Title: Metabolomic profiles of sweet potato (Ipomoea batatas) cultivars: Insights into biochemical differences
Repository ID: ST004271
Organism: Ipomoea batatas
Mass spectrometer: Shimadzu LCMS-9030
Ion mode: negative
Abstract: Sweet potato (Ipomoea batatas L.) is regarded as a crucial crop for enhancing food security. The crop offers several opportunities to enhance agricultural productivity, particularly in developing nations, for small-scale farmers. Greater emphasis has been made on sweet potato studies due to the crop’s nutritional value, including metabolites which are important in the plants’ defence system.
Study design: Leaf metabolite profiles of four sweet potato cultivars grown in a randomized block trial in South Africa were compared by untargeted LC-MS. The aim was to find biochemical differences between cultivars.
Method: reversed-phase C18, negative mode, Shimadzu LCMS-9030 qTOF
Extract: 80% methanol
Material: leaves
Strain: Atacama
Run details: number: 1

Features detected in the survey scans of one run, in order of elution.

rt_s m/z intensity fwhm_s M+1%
515 448.6662 4.4e3 16 -
515 448.4649 2.3e3 6 70
515 445.0686 2.1e3 3 -
515 444.8252 1.6e3 1 -
515 446.5474 1.2e3 3 -
515 447.6508 4.4e3 14 115
515 448.5404 3.5e3 17 -
515 449.6309 2.6e3 16 -
515 563.1728 1.9e3 14 -
515 448.9395 1.6e3 9 -
515 450.1710 1.4e3 18 -
515 446.8567 1.4e3 1 -
515 445.3881 1.3e3 4 -
515 444.6973 1.3e3 3 -
515 450.6436 1.2e3 17 -
516 449.0891 2.9e3 18 -
516 449.6910 2.3e3 12 -
516 444.8693 1.4e3 2 -
516 450.5390 1.4e3 12 -
516 444.6816 1.2e3 2 -
516 448.7932 4.4e3 18 -
516 449.7431 2.8e3 6 -
516 449.7154 2.3e3 16 36
516 447.0198 1.7e3 2 -
516 444.3771 1.4e3 2 -
516 448.6451 4.3e3 13 -
516 567.1546 3.7e3 14 -
516 450.1031 2.1e3 16 -
516 979.4405 2.0e3 11 -
516 445.5307 1.7e3 2 -
516 448.8231 4.3e3 17 34
516 449.1660 2.4e3 17 -
516 446.7207 1.7e3 1 -
516 445.6858 1.7e3 2 -
516 443.7427 1.3e3 3 -
516 445.6447 1.2e3 2 -
517 445.3169 2.6e3 3 -
517 446.8356 1.9e3 1 -
517 445.5720 1.7e3 1 82
517 450.5006 1.4e3 4 -
